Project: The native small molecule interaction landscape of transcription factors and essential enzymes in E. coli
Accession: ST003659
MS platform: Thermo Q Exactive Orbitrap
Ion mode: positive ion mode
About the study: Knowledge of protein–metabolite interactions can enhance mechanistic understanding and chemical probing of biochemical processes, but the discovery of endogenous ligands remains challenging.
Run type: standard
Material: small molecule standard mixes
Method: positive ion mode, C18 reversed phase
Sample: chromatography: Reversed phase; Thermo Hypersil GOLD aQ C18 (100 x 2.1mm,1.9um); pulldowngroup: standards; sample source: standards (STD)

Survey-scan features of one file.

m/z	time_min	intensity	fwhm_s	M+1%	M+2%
186.149	4.88	2.9e4	5	-	-
247.242	4.88	2.5e4	9	-	-
257.100	4.88	2.2e4	12	-	-
271.227	4.90	2.0e5	6	-	-
293.209	4.90	2.0e5	6	-	-
285.243	4.90	1.8e5	5	-	-
296.259	4.90	1.7e5	11	33	-
315.253	4.90	6.1e4	6	-	-
225.221	4.90	5.2e4	10	-	-
325.147	4.90	4.4e4	4	-	-
280.264	4.91	1.8e5	12	-	-
219.174	4.91	1.6e5	7	-	-
415.115	4.91	1.1e5	5	-	-
372.274	4.91	7.7e4	7	-	-
273.185	4.91	6.8e4	13	-	-
322.265	4.91	3.5e4	18	-	-
299.062	4.93	2.2e5	7	-	-
297.082	4.93	2.1e5	9	-	-
395.240	4.93	1.2e5	7	-	-
411.093	4.93	9.5e4	6	-	-
317.174	4.93	6.5e4	6	-	-
394.256	4.93	6.1e4	8	-	-
430.914	4.93	4.2e4	16	-	-
349.182	4.93	4.1e4	11	-	-
241.158	4.94	2.1e5	6	-	-
173.961	4.94	2.1e5	15	-	-
281.051	4.94	1.7e5	6	-	-
317.211	4.94	1.1e5	8	-	-
399.250	4.94	9.7e4	5	-	-
355.248	4.94	9.4e4	6	-	-
166.078	4.94	7.7e4	5	-	-
457.187	4.94	7.0e4	4	-	-
275.200	4.94	6.9e4	8	-	-
299.163	4.94	6.7e4	6	-	-
387.253	4.94	6.3e4	4	-	-
331.217	4.94	4.7e4	11	-	-
343.157	4.94	3.7e4	6	-	-
321.206	4.96	4.2e5	6	22	-
473.238	4.96	4.1e5	6	41	-
411.271	4.96	3.9e5	6	29	-
207.117	4.96	3.5e5	6	-	-
473.300	4.96	3.4e5	6	34	-
198.485	4.96	3.3e5	6	-	-
165.070	4.96	3.1e5	6	-	-
168.093	4.96	3.0e5	6	-	-
154.078	4.96	2.9e5	6	-	-
156.093	4.96	2.8e5	6	-	-
257.153	4.96	2.7e5	5	-	-
193.101	4.96	2.6e5	6	-	-
213.164	4.96	2.5e5	6	-	-
393.091	4.96	2.5e5	6	-	-
205.122	4.96	2.5e5	10	-	-
464.337	4.96	2.4e5	6	32	-
412.223	4.96	2.4e5	36	-	-
211.112	4.96	2.3e5	6	-	-
158.109	4.96	2.3e5	6	-	-
221.132	4.96	2.2e5	5	-	-
210.140	4.96	2.2e5	6	-	-
171.604	4.96	2.1e5	6	-	-
471.252	4.96	2.1e5	6	25	-
182.109	4.96	2.1e5	6	-	-
506.384	4.96	2.0e5	6	-	-
241.194	4.96	2.0e5	4	-	-
283.169	4.96	1.9e5	6	-	-
500.185	4.96	1.9e5	6	35	-
196.125	4.96	1.9e5	6	-	-
152.062	4.96	1.8e5	5	-	-
179.085	4.96	1.7e5	6	-	-
403.120	4.96	1.7e5	4	-	-
329.191	4.96	1.6e5	6	-	-
257.190	4.96	1.6e5	5	-	-
522.226	4.96	1.6e5	5	-	-
184.124	4.96	1.6e5	5	-	-
209.132	4.96	1.5e5	6	-	-
203.106	4.96	1.4e5	10	-	-
381.189	4.96	1.4e5	5	-	-
259.205	4.96	1.4e5	6	-	-
247.148	4.96	1.3e5	5	-	-
234.140	4.96	1.3e5	4	-	-
265.159	4.96	1.3e5	6	-	-
710.336	4.96	1.3e5	6	-	-
425.229	4.96	1.1e5	8	-	-
299.200	4.96	9.7e4	6	-	-
284.177	4.96	9.5e4	4	-	-
217.122	4.96	9.5e4	10	-	-
492.331	4.96	9.3e4	4	-	-
247.133	4.96	9.0e4	8	-	-
424.237	4.96	9.0e4	4	-	-
192.093	4.96	8.8e4	4	-	-
323.162	4.96	8.6e4	4	-	-
198.140	4.96	8.6e4	4	-	-
246.862	4.96	8.5e4	13	-	-
347.202	4.96	8.5e4	8	-	-
651.118	4.96	8.3e4	4	-	-
178.077	4.96	8.2e4	6	-	-
219.117	4.96	8.0e4	4	-	-
712.335	4.96	7.9e4	4	-	-
504.368	4.96	7.5e4	4	-	-
536.206	4.96	7.5e4	4	-	-
443.241	4.96	6.9e4	7	-	-
